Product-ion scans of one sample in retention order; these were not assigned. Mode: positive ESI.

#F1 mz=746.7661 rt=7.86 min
189.0568   5; 225.0930   7; 262.0766   40; 262.2582   5; 265.0837   10; 271.0808   27; 280.0864   31; 289.0916   13; 317.0706   5; 383.1254   25; 392.1303   28; 393.1324   5; 504.1707   100; 504.6720   65; 505.1740   28; 505.6759   6; 507.1319   6; 507.1786   68; 508.1807   15; 509.1869   5; 633.2188   6; 746.7654   53

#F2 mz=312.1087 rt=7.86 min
149.0592   82; 173.0585   38; 183.0811   64; 186.1045   36; 201.0541   57; 211.0741   92; 212.0838   58; 219.0339   63; 224.1221   36; 233.0146   39; 243.1059   55; 252.9128   36; 257.0832   100; 262.0772   93; 272.0549   45; 279.1461   39; 288.0810   35; 289.0985   65; 290.0187   42; 291.0161   35; 300.0257   79; 301.0994   37

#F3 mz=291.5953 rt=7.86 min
168.0451   10; 177.0504   20; 183.0819   14; 209.0704   11; 210.0676   27; 211.0718   16; 213.9951   16; 237.0303   11; 249.0695   21; 251.0693   66; 252.0649   14; 261.0090   12; 262.0756   36; 264.0717   11; 265.0628   11; 267.0685   12; 271.0802   72; 275.0758   11; 279.0774   13; 280.0853   100; 289.0913   81; 290.0856   19

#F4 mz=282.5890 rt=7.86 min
93.0670   6; 121.0265   10; 132.0620   6; 152.0591   6; 155.0826   6; 156.0871   8; 161.1343   11; 177.0479   16; 186.0499   7; 197.0925   6; 218.0631   7; 219.1771   10; 243.9587   8; 253.1237   6; 262.0752   21; 262.7678   6; 263.0720   10; 270.1521   6; 271.0826   100; 272.0811   14; 280.0879   34; 281.0816   19

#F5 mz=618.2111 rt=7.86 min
189.0560   8; 230.0952   10; 262.0734   23; 271.0815   33; 280.0863   29; 284.0588   9; 289.0988   10; 297.1107   9; 303.0505   12; 340.1149   16; 341.1177   20; 383.1266   15; 391.1295   7; 392.1250   25; 394.1307   11; 504.1735   100; 504.6743   45; 505.1614   18; 506.1732   7; 589.1038   7; 615.4094   7; 615.4476   12

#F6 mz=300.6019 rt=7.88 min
154.0777   21; 159.0354   44; 159.0817   23; 159.1186   32; 174.0969   20; 177.0445   41; 195.0546   85; 201.1648   80; 218.0686   29; 219.1744   22; 229.0868   26; 230.9293   25; 232.1336   55; 247.0937   22; 249.0701   17; 262.0713   21; 262.0980   19; 266.0672   23; 279.1539   20; 280.0791   17; 289.0943   100; 289.1411   20

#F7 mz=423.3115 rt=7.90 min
81.0717   6; 105.0691   6; 119.0865   4; 143.0856   4; 145.0982   5; 149.0970   6; 149.1348   4; 159.0781   4; 159.1143   6; 161.1334   100; 162.1369   16; 173.0933   4; 179.1477   5; 201.1643   29; 202.1663   5; 219.1755   11; 255.1040   5; 263.2002   6; 303.2251   6; 332.8919   3; 356.1789   4; 423.3116   17

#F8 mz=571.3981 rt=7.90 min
119.0850   11; 133.1029   17; 135.1178   15; 145.0990   11; 147.1152   11; 159.1164   12; 171.1150   12; 189.1660   12; 197.1318   10; 201.1653   14; 343.2262   11; 344.2331   10; 345.2356   25; 363.2700   19; 381.2755   12; 433.3150   14; 451.3172   17; 483.3427   11; 535.3806   17; 553.3928   28; 554.3967   10; 571.4033   100

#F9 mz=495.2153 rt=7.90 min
105.0337   4; 139.0819   4; 141.0269   3; 145.0649   3; 232.1458   3; 251.0652   7; 254.1244   3; 265.0843   35; 266.0805   5; 268.1049   3; 335.0874   4; 337.6794   3; 338.0832   3; 367.0510   3; 380.1130   3; 390.4191   4; 406.2603   3; 425.2815   3; 477.2961   3; 493.1621   12; 493.3281   3; 495.2144   100

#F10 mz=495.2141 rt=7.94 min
81.0693   2; 95.0850   1; 107.0856   3; 119.0836   2; 133.0988   1; 147.1163   2; 157.1023   2; 161.1328   1; 163.1513   7; 164.1500   1; 177.0473   2; 195.0555   2; 201.1646   1; 203.1785   4; 265.0835   26; 266.0878   2; 267.0999   1; 311.1507   1; 323.1901   1; 379.2122   2; 493.1586   11; 495.2153   100

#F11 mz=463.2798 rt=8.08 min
81.0700   5; 83.0858   3; 127.0206   4; 141.0237   4; 147.1195   4; 159.0317   8; 161.1312   3; 163.1494   6; 177.0462   14; 183.0431   12; 195.0565   15; 201.0524   3; 203.1814   7; 235.0859   7; 279.1170   7; 337.2745   100; 338.2768   24; 339.2853   5; 361.2050   7; 379.2168   32; 380.2214   5; 397.2284   4

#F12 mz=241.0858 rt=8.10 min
131.0492   29; 137.0552   16; 159.0422   38; 163.1455   16; 173.0607   16; 176.0294   16; 177.0432   29; 182.0539   24; 187.0409   21; 189.0038   16; 189.0527   100; 195.0551   31; 200.0565   24; 201.0543   29; 203.0735   25; 205.1922   15; 213.0567   43; 218.0348   30; 218.0674   36; 220.0738   16; 236.0788   19; 241.0847   16

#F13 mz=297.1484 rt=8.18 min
134.0558   11; 135.1149   6; 142.0763   7; 155.0862   8; 173.0941   5; 183.0791   6; 187.0434   16; 195.0824   11; 199.0772   6; 223.0783   6; 224.0811   5; 229.0820   6; 241.0873   100; 242.0933   17; 250.9364   5; 266.0898   5; 274.0871   6; 282.0912   5; 283.0690   5; 283.0977   6; 294.7755   6; 297.1476   43

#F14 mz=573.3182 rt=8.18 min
81.0317   6; 95.0494   4; 121.1079   4; 125.0598   8; 175.1505   4; 183.1008   5; 203.1794   9; 229.0887   4; 240.1008   5; 243.0988   7; 243.1708   23; 267.0991   4; 345.2414   100; 346.2451   22; 347.2493   4; 382.2924   4; 387.1190   4; 405.1374   5; 406.1302   4; 488.1390   5; 501.2221   5; 555.4109   6

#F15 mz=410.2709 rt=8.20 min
107.0478   9; 119.0852   10; 121.0287   18; 161.1292   50; 162.0582   11; 162.1379   15; 164.0720   63; 177.0445   11; 180.0665   100; 181.0702   12; 195.0548   13; 229.0849   7; 232.1336   19; 248.1291   35; 303.0588   11; 321.0629   10; 387.1129   11; 388.1212   7; 388.2222   8; 388.8853   8; 405.1245   23; 410.2706   93

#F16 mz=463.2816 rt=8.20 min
81.0697   6; 95.0852   9; 99.0142   5; 105.0300   4; 105.0671   4; 109.1027   6; 123.1178   4; 127.0144   8; 155.0101   21; 161.0415   5; 183.0407   64; 201.0518   22; 216.0799   6; 243.1025   4; 245.1088   6; 297.1021   4; 337.2751   100; 338.2750   11; 376.2131   5; 379.1869   4; 443.1617   4; 445.2734   11

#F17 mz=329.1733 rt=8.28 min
85.0636   8; 125.0578   3; 149.0731   2; 170.0396   2; 174.0636   2; 187.0411   4; 203.1560   2; 205.1236   6; 211.1870   3; 227.0681   4; 229.0812   7; 239.0688   7; 253.0875   3; 255.0659   4; 260.9109   3; 271.0977   13; 298.1227   3; 305.0818   2; 307.1205   3; 327.1606   24; 327.2745   6; 329.1724   100

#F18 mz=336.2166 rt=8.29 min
117.0574   4; 148.0757   3; 159.0823   2; 166.0847   10; 171.1383   6; 174.0925   3; 175.1147   5; 178.0883   26; 188.1210   5; 203.1315   11; 203.1820   3; 234.1497   100; 235.1547   18; 252.1562   5; 324.1066   4; 336.2139   7

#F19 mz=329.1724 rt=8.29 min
85.0635   5; 129.0665   4; 173.0645   4; 185.0949   6; 205.1213   9; 211.0820   4; 213.0604   7; 213.0936   9; 226.0622   11; 227.0663   6; 228.0773   5; 229.0524   7; 229.0859   6; 240.9995   4; 241.0496   16; 241.0872   4; 271.0967   97; 272.0669   5; 272.0992   20; 297.1070   4; 327.1599   100; 329.1750   91

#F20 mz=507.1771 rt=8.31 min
81.0680   3; 95.0880   3; 135.1150   3; 159.1170   3; 173.0977   4; 189.0551   5; 195.0649   3; 203.1834   3; 244.1045   5; 257.1091   4; 259.1392   3; 265.0841   100; 266.0863   8; 269.1249   8; 281.0833   7; 289.0929   2; 364.3144   2; 441.2116   5; 466.0241   2; 489.2420   3; 503.2000   2; 507.1774   88

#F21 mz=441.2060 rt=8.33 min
93.0687   10; 107.0893   8; 155.0869   9; 159.0339   8; 166.0450   9; 173.0972   30; 175.0376   11; 189.0555   14; 215.0721   8; 255.1013   8; 265.0829   28; 266.0681   9; 267.0985   19; 269.1176   51; 270.1223   18; 287.1024   11; 325.1471   13; 396.2593   10; 410.1475   8; 428.6628   10; 437.1163   9; 441.2050   100

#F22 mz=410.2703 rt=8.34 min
86.0231   2; 121.0295   10; 164.0706   9; 165.0727   1; 180.0668   46; 181.0686   4; 248.1291   5; 249.1289   1; 342.2077   2; 410.2703   100

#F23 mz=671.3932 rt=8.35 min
81.0309   5; 107.0860   2; 163.1502   4; 243.1735   23; 244.1727   3; 271.0962   9; 327.1652   10; 328.1642   4; 345.2427   100; 346.2441   23; 347.2464   5; 349.1446   40; 350.1522   3; 367.1534   19; 386.2628   2; 413.2087   8; 414.2190   2; 443.6756   2; 503.1979   4

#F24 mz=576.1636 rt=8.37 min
81.0301   3; 217.0912   4; 251.0709   8; 345.2402   42; 346.2428   10; 349.1430   14; 367.1515   5; 477.0860   5; 490.0934   4; 515.0981   8; 516.1085   4; 516.1483   4; 521.1743   3; 530.1253   10; 530.1638   4; 546.1188   8; 547.1233   5; 548.1722   11; 549.1705   4; 555.4024   4; 573.4142   4; 576.1661   100

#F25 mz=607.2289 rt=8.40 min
159.0447   3; 189.0546   1; 229.0889   2; 270.3198   4; 281.0739   1; 345.2434   3; 346.2432   4; 349.1338   2; 365.0797   2; 365.1363   53; 366.1393   14; 367.1449   2; 369.1269   2; 444.0780   1; 491.6588   2; 505.1210   2; 505.1660   21; 506.1671   10; 507.1653   4; 531.2275   1; 605.4257   5; 607.2310   100

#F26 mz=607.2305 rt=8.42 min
189.0551   3; 203.0704   2; 215.0717   2; 243.1032   2; 304.9666   2; 331.0457   2; 336.2598   2; 345.2449   6; 346.2369   2; 347.2411   2; 365.1370   78; 366.1398   18; 367.1554   2; 491.1259   2; 505.1586   12; 506.1626   2; 507.1782   2; 605.4244   5; 607.2313   100

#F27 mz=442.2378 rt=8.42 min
143.0795   10; 159.1167   13; 171.0821   7; 175.0791   12; 177.0470   8; 184.0902   6; 188.0716   100; 189.0724   8; 199.1128   21; 199.8382   6; 202.0877   10; 203.1761   7; 227.0689   7; 241.1549   11; 244.1391   14; 255.1722   36; 256.1779   8; 257.1423   6; 335.1233   7; 374.1736   16; 428.1126   7; 442.2441   45

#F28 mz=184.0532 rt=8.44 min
117.9832   16; 128.0634   27; 134.0214   22; 137.9704   16; 140.9979   27; 143.0309   47; 148.0224   25; 152.0383   20; 153.0677   25; 155.9831   23; 159.9546   23; 161.0365   100; 162.0073   35; 163.9666   23; 167.0740   21; 168.0553   16; 169.0578   29; 170.0374   93; 170.1643   20; 173.0409   29; 179.0463   41; 182.0400   19

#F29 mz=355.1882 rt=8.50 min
145.0957   5; 147.0369   5; 153.0985   8; 171.0441   6; 186.0649   39; 187.0724   12; 188.0706   7; 191.1024   8; 198.1174   8; 213.0884   25; 214.0479   6; 254.1264   5; 303.0557   6; 313.0372   7; 313.1588   6; 314.1516   12; 315.1462   6; 331.0497   7; 332.1215   7; 345.0594   5; 349.0582   20; 355.1886   100

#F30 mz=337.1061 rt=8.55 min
133.1042   10; 145.0965   10; 155.0936   9; 160.0923   9; 171.1139   8; 175.1149   14; 177.0434   19; 194.9697   9; 234.1492   9; 236.0425   9; 268.1632   12; 274.8943   8; 294.6922   12; 295.1424   10; 304.6722   9; 314.7516   8; 315.0561   11; 318.1509   9; 324.0929   22; 326.1110   16; 335.1586   64; 337.1096   100

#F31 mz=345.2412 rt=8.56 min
81.0297   13; 82.0338   4; 99.0430   4; 105.0325   4; 125.0572   7; 159.1166   4; 163.1474   4; 177.0424   4; 200.0770   4; 203.1825   6; 205.0751   4; 233.1040   4; 243.1696   30; 263.0157   6; 267.1724   4; 308.2690   4; 314.0222   9; 317.0384   6; 334.2354   7; 336.0866   4; 343.2257   9; 345.2430   100

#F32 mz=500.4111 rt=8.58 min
100.0741   3; 109.1022   3; 119.0842   3; 123.1160   4; 161.1330   5; 163.1502   4; 175.0392   3; 191.1775   3; 213.1644   3; 229.0526   4; 229.2020   3; 243.0993   10; 244.1064   3; 255.2122   3; 259.0949   31; 260.0985   7; 325.2878   6; 441.3733   9; 441.4120   3; 442.3786   7; 486.2459   3; 500.4120   100

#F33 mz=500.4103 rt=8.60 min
135.1187   4; 173.1338   4; 187.0399   3; 189.0549   8; 189.1656   3; 205.0516   3; 213.1635   3; 217.0503   4; 243.1012   17; 244.1042   4; 255.2136   4; 259.0580   3; 259.0976   66; 259.1703   3; 260.1038   6; 269.2287   5; 325.2900   7; 343.3035   5; 441.3741   10; 442.3799   4; 486.7602   4; 500.4121   100

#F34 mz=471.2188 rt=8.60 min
145.0668   13; 147.0781   12; 175.0768   30; 179.0834   13; 187.0405   14; 187.0745   12; 189.0547   100; 189.0887   32; 203.0717   23; 204.0767   16; 211.1168   17; 229.0832   27; 229.1255   11; 231.0630   12; 245.0824   21; 255.1030   15; 269.1166   12; 303.1407   12; 349.1076   28; 443.2210   15; 453.2042   37; 471.2207   70

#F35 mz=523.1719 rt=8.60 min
159.1179   2; 163.2057   2; 195.0541   3; 229.0864   6; 244.1033   2; 261.1029   2; 265.0860   31; 266.0892   6; 267.1012   2; 281.0793   22; 282.0829   4; 297.1021   2; 299.0914   6; 353.6619   2; 387.1222   3; 401.7397   3; 481.3692   42; 482.3739   23; 497.3683   2; 498.4984   3; 499.3865   4; 523.1732   100

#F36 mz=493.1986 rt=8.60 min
131.0483   4; 135.1153   4; 187.1178   4; 222.0146   4; 226.9042   5; 244.1126   4; 258.0694   4; 259.1039   5; 265.0840   39; 266.0881   11; 267.1013   9; 285.0466   4; 313.0487   6; 344.1514   4; 359.2488   5; 375.1890   4; 387.1501   4; 446.8496   4; 471.7867   4; 473.2200   6; 478.7719   6; 493.1981   100

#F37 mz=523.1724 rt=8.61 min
105.0728   2; 119.0860   2; 163.1485   3; 175.1437   2; 195.0608   2; 257.0687   3; 259.0971   3; 265.0847   32; 266.0876   8; 281.0790   13; 282.0860   3; 288.0815   2; 299.0820   4; 300.0898   2; 322.9745   2; 417.1372   2; 481.3653   30; 482.3686   7; 488.5508   2; 491.1256   2; 500.3857   2; 523.1713   100

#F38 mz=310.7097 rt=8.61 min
122.0627   14; 177.0215   13; 189.0533   17; 191.1234   13; 215.0690   19; 241.1974   21; 253.1953   18; 255.2106   18; 257.1239   18; 267.1720   13; 270.0797   25; 279.0784   23; 287.6959   49; 288.0868   45; 296.6996   100; 297.0824   30; 297.2010   40; 297.7025   18; 299.2010   24; 302.1869   16; 304.0622   15; 308.2080   21

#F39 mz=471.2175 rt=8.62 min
107.0828   21; 115.0520   15; 131.0505   36; 134.0654   23; 161.1314   16; 175.0743   34; 189.0335   21; 189.0544   77; 190.0618   35; 201.1642   24; 214.0439   18; 229.0879   100; 230.0944   21; 242.0983   15; 245.0815   61; 245.1154   21; 269.1141   18; 347.1292   35; 349.1100   50; 363.1153   20; 453.1692   22; 453.2053   19

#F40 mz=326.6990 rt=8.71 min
95.0837   19; 133.0993   21; 141.0218   33; 147.1178   51; 159.0299   18; 169.1000   15; 177.0443   58; 195.0530   71; 245.0684   19; 253.0904   14; 255.1491   21; 264.1579   32; 270.1544   38; 273.1625   26; 279.1669   20; 290.0806   15; 297.1801   15; 306.1881   100; 306.6913   33; 315.1901   58; 315.7077   20; 324.1983   34

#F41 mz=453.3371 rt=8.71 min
131.0925   21; 145.1004   47; 147.1148   53; 161.0972   22; 161.1344   29; 185.1360   37; 187.1496   42; 189.1628   51; 201.1634   37; 203.1435   25; 209.1320   21; 217.1637   22; 313.2706   40; 317.2151   23; 320.3990   24; 333.2580   26; 337.2521   35; 363.2654   60; 381.2792   100; 382.2762   35; 435.3302   66; 453.3409   90

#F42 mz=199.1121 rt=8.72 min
105.0620   6; 115.0561   5; 117.0664   7; 117.9532   6; 129.0674   6; 141.0728   6; 156.1017   10; 156.9591   15; 157.1047   9; 157.9913   5; 169.0629   24; 170.0625   8; 174.9738   37; 175.9739   10; 181.9891   6; 184.0851   14; 192.9837   19; 193.9833   6; 194.9905   14; 195.0491   11; 197.0583   9; 199.1139   100

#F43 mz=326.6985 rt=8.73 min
95.0872   13; 107.0875   25; 141.0257   21; 147.1173   33; 159.0365   21; 177.0446   52; 195.0547   54; 213.0577   13; 249.1015   20; 261.0982   21; 264.1547   23; 270.1561   29; 271.0934   21; 295.2444   15; 297.1740   13; 306.1838   100; 306.6849   29; 307.1950   17; 315.1872   40; 315.6904   18; 317.6857   17; 324.1964   13

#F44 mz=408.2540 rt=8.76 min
86.0243   3; 105.0692   2; 121.0269   14; 137.0219   2; 141.0751   2; 147.0636   2; 152.0721   4; 162.1357   3; 171.1143   2; 173.0988   3; 175.1504   2; 180.0674   7; 182.0462   5; 187.0762   22; 203.0717   2; 230.1157   6; 235.0817   3; 246.1145   46; 247.1185   6; 290.0865   3; 379.2140   3; 408.2533   100

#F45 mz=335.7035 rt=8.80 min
111.1155   67; 140.0010   86; 149.1003   64; 163.0359   64; 163.1102   67; 166.0717   72; 175.1543   97; 183.0305   92; 188.0834   94; 194.9979   83; 213.1046   86; 236.1161   92; 263.0131   78; 271.2036   69; 272.1480   86; 281.0555   75; 294.6902   83; 299.1829   83; 304.1760   100; 315.1158   67; 321.0703   86; 334.0742   67

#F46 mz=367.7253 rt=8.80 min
137.1348   13; 141.9180   12; 147.1135   15; 159.0319   20; 177.0449   23; 189.1659   13; 195.0544   25; 216.1078   11; 237.1340   17; 246.1435   11; 255.1485   22; 264.1569   46; 273.1680   13; 282.1673   16; 306.1868   100; 306.6856   37; 315.1901   61; 315.6923   12; 318.1943   10; 324.6990   14; 327.2000   12; 351.2672   12

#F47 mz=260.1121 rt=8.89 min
161.0576   36; 177.0567   13; 189.0558   28; 199.0743   10; 201.0563   12; 202.0254   12; 205.0508   100; 206.0515   16; 217.0489   24; 217.0825   16; 218.0528   16; 226.0633   15; 227.0709   16; 228.0930   34; 229.0499   81; 230.0553   10; 231.1038   10; 237.0955   14; 244.0761   14; 247.0939   10; 248.0937   11; 249.1112   13

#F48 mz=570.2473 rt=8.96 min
242.0479   3; 256.0586   4; 257.0733   3; 258.0787   3; 268.0569   4; 270.0376   4; 282.0775   3; 283.0862   6; 284.0942   4; 286.0727   8; 287.0769   3; 298.0714   5; 326.1399   38; 327.1458   5; 345.2396   8; 354.1354   50; 355.1342   9; 356.1399   4; 502.1771   6; 503.2017   5; 514.1923   3; 570.2499   100

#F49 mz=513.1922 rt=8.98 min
154.9199   3; 190.9723   3; 201.0567   3; 215.0672   3; 225.0513   4; 227.0711   6; 245.0827   9; 246.0846   3; 251.0671   3; 252.0834   3; 259.0416   29; 260.0448   7; 263.2386   3; 281.0803   3; 282.0832   6; 285.1818   4; 317.1789   3; 346.1808   3; 371.6685   3; 411.1229   43; 412.1213   7; 513.1902   100

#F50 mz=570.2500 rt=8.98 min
125.0566   11; 147.1186   4; 183.0982   4; 199.1122   4; 243.1734   8; 265.0843   5; 269.0604   4; 270.0753   7; 283.0981   4; 286.0699   11; 301.2052   4; 302.2082   4; 303.1842   7; 326.1395   29; 327.1419   7; 345.2395   28; 346.2496   4; 354.1340   41; 355.1344   11; 356.1407   5; 502.1888   9; 570.2473   100

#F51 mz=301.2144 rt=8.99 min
93.0548   10; 133.0781   17; 165.0352   12; 175.0407   27; 189.0548   15; 195.0559   10; 201.9444   12; 210.9649   12; 211.9579   14; 230.0810   11; 231.1062   20; 232.1104   16; 233.0298   10; 243.0944   11; 254.1162   10; 261.0625   10; 272.0685   14; 280.2050   14; 281.0732   16; 284.0905   11; 285.0862   19; 301.2175   100

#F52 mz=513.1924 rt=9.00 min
175.0423   10; 225.0522   8; 227.0719   14; 228.0717   12; 244.0645   8; 245.0815   28; 252.0734   7; 259.0442   21; 260.0528   13; 281.0793   9; 300.0965   7; 303.1831   11; 361.0628   9; 411.1291   22; 412.1232   11; 413.1254   7; 453.1646   9; 456.1197   7; 510.2205   7; 510.2722   8; 510.3202   15; 513.1948   100

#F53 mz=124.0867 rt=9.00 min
84.9566   10; 124.0870   100

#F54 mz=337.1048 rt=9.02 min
99.0464   6; 107.0884   21; 123.1209   8; 131.0487   5; 163.1534   10; 173.1454   10; 179.0205   7; 189.1637   5; 195.0538   10; 211.1293   8; 218.0659   5; 229.0876   5; 256.7139   7; 265.0857   5; 292.8842   7; 293.9568   5; 308.2837   9; 312.1100   5; 326.9276   5; 335.2080   6; 335.2797   6; 337.1065   100

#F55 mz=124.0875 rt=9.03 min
84.9604   11; 124.0884   100

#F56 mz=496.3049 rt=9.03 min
85.0657   8; 107.0836   10; 121.0288   7; 159.0400   6; 161.0979   6; 166.0520   12; 168.8747   4; 169.0855   5; 169.1221   14; 206.1516   6; 232.0957   5; 243.1010   13; 252.0731   5; 255.0649   11; 265.0807   6; 266.0865   4; 311.1351   8; 329.1458   6; 334.1700   4; 413.1910   5; 494.6593   5; 496.3071   100

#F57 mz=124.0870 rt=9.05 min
84.9568   22; 100.0332   6; 100.9402   8; 109.0313   10; 124.0851   100

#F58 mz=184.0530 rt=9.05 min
87.0202   30; 97.9685   25; 125.9870   20; 128.0618   17; 141.0247   39; 141.9608   46; 151.0599   24; 159.9705   36; 161.0406   21; 170.0420   100; 173.0314   18; 173.0522   74; 177.9734   34; 178.0523   56; 179.0495   25; 182.0473   60; 184.0496   18

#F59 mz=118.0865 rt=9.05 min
76.0755   12; 96.9952   9; 118.0843   100

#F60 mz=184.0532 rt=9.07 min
84.9591   48; 114.0019   35; 128.0635   32; 131.0443   37; 141.9885   24; 143.9977   49; 145.0982   33; 146.9977   40; 152.0318   48; 159.9691   87; 162.0077   51; 162.9867   27; 169.0551   34; 169.9759   33; 170.0419   100; 173.0462   88; 174.9476   26; 177.9727   38; 178.9996   39; 179.9805   27; 180.0606   26; 182.0502   38

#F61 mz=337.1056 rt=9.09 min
107.0878   8; 118.0271   8; 119.0773   7; 152.1490   7; 163.1433   7; 177.0432   7; 178.0490   9; 189.0531   6; 197.0661   10; 221.0276   8; 232.0810   7; 253.1208   8; 266.1044   8; 266.9453   7; 270.9331   8; 293.9790   6; 298.0552   15; 302.0764   12; 308.1796   10; 326.1503   16; 335.2307   7; 337.1051   100

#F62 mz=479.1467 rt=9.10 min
85.0655   22; 91.0584   13; 146.8729   15; 169.1222   69; 213.0283   13; 223.0452   15; 223.0667   34; 224.0639   16; 225.0429   21; 251.0717   100; 269.0861   25; 281.0578   16; 292.0966   14; 297.0880   38; 299.0700   29; 311.1738   16; 318.2399   13; 321.0599   12; 371.0995   24; 387.0338   13; 438.3111   16; 466.1597   17

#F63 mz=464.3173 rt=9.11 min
178.0501   23; 183.0436   37; 189.0983   15; 201.0584   14; 209.0141   19; 223.0655   94; 225.0431   73; 226.0421   23; 227.0370   15; 250.1563   22; 257.1577   19; 281.0556   16; 283.0300   17; 297.0773   31; 298.0852   14; 299.0645   100; 300.0624   35; 301.0592   24; 339.2888   55; 371.1013   19; 379.2206   18; 464.3132   36

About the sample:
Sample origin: Citrus sinensis
Mass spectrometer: maXis 4G
Preparation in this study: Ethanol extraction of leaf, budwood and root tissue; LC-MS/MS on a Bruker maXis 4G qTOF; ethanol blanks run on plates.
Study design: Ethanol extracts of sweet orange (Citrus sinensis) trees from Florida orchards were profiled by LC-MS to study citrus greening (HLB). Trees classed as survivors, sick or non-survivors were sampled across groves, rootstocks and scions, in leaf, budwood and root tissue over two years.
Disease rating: 2
Genotype: rootstock Sour Orange
Material: Roots
Setting: orchard grove
Strain: Parson Brown scion
Health: Survivor
Extract: ethanol
Dataset: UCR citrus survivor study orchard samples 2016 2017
